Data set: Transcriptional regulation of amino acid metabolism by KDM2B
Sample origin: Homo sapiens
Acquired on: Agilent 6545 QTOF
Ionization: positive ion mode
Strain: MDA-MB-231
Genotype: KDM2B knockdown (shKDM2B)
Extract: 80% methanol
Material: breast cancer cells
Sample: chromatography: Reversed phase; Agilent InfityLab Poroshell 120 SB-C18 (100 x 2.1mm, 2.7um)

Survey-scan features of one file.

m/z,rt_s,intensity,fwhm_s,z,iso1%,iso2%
139.0750,534,1.5e5,48,-,-,-
568.3225,535,3.1e5,5,1,38,-
284.6652,536,1.4e6,4,2,30,-
583.5571,537,4.6e5,5,2,37,-
174.1274,537,4.3e5,349,-,-,-
583.3062,537,3.3e5,4,2,112,-
777.4073,537,2.8e5,4,3,110,-
587.5566,537,2.6e5,5,-,-,-
587.3052,537,2.0e5,5,2,94,-
366.2011,539,5.6e5,5,1,21,-
258.1695,539,5.5e5,6,-,-,-
303.2270,539,3.5e5,5,-,-,-
547.3311,539,1.5e5,5,1,42,-
644.7977,539,3.5e5,4,2,67,-
830.4434,540,4.4e5,5,3,134,-
660.0329,540,2.0e5,4,3,84,-
664.3441,540,1.5e5,5,2,69,-
364.2316,541,3.2e5,10,1,20,-
336.2005,541,2.9e5,9,1,17,-
481.2098,541,2.9e5,6,1,23,-
274.1643,541,2.1e5,86,1,14,-
107.0524,542,3.8e5,5,-,-,-
121.0678,542,2.2e5,4,-,-,-
259.2381,542,2.1e5,5,2,37,-
907.4922,542,2.3e5,5,2,89,-
288.1800,542,2.0e5,7,-,-,-
848.4296,542,1.6e5,4,3,133,-
376.2245,543,2.9e5,4,1,24,-
94.0654,544,1.5e5,184,-,-,-
774.6365,544,1.4e5,4,2,53,-
799.7372,544,1.4e5,4,3,120,-
334.1850,544,4.2e5,18,1,15,-
362.2161,544,3.6e5,15,1,18,-
352.2324,544,2.8e5,13,-,-,-
838.4276,544,2.2e5,6,2,57,-
369.2338,544,2.0e5,4,-,-,-
838.6758,544,1.9e5,4,-,-,-
634.8590,544,1.5e5,3,-,-,-
324.2006,544,1.4e5,11,-,-,-
204.1014,545,3.2e5,4,-,-,-
155.1064,545,2.2e5,11,-,-,-
291.1150,546,8.8e5,5,-,-,-
474.7434,546,6.5e5,5,2,64,-
699.3550,546,1.8e5,6,2,81,-
466.5722,546,1.6e5,4,3,79,-
575.1300,548,3.1e5,5,1,24,14
257.0912,549,2.9e5,6,-,-,-
236.1484,549,1.6e5,12,-,-,-
205.0025,549,5.7e5,341,-,-,-
182.0230,549,4.3e5,292,-,-,-
248.2023,549,2.6e5,3,-,-,-
344.2058,549,1.8e5,23,-,-,-
722.8382,549,1.7e5,3,2,69,-
714.3241,549,1.6e5,4,2,56,-
278.1933,550,1.2e6,5,1,9,-
190.1798,550,1.0e6,6,-,-,-
276.0646,550,9.2e5,5,-,-,-
189.1289,550,8.9e5,5,-,-,-
233.1899,550,7.7e5,5,-,-,-
245.0461,550,7.3e5,5,-,-,-
107.0858,550,6.5e5,6,-,-,-
277.1970,550,6.0e5,5,-,-,-
81.0704,550,5.0e5,5,1,10,-
261.1001,550,3.4e5,5,-,-,-
188.1326,550,2.4e5,4,-,-,-
292.2090,550,1.8e5,5,-,-,-
341.3198,550,1.7e5,23,3,59,-
286.2007,550,1.6e5,23,-,-,-
247.0466,550,1.4e5,5,-,-,-
229.0742,551,2.9e5,4,-,-,-
94.0416,551,2.6e5,5,-,-,-
360.2370,551,2.0e5,10,-,-,-
810.1572,551,1.6e5,3,2,84,-
288.1951,551,2.4e5,8,-,-,-
191.1537,551,1.7e5,156,-,-,-
562.2485,551,1.6e5,3,2,91,-
515.1690,552,4.7e5,6,1,25,-
250.1281,552,1.6e5,8,-,-,-
598.9955,552,1.4e5,2,-,-,-
215.0698,553,6.9e5,10,-,-,-
91.0393,553,3.1e5,88,-,-,-
209.2007,553,2.2e5,6,1,15,-
290.1953,553,2.2e5,11,1,15,-
303.2271,554,3.1e5,6,-,-,-
453.3418,555,2.9e5,5,1,23,-
608.3850,556,1.2e6,5,1,27,8
702.6218,556,8.2e5,6,2,48,-
313.2086,556,8.0e5,5,2,28,-
761.1932,556,7.1e5,5,1,40,17
702.3702,556,5.7e5,6,2,115,-
381.6017,556,5.5e5,5,-,-,-
562.7004,556,3.3e5,5,-,-,-
936.1560,556,2.6e5,7,3,138,-
562.8998,556,1.7e5,6,-,-,-
304.6958,556,1.5e5,5,-,-,-
218.1745,556,1.4e5,12,-,-,-
720.3728,557,1.4e6,4,3,117,-
562.2986,557,5.8e5,6,-,-,-
562.4980,557,5.2e5,6,-,-,-
562.0964,557,4.4e5,6,1,14,-
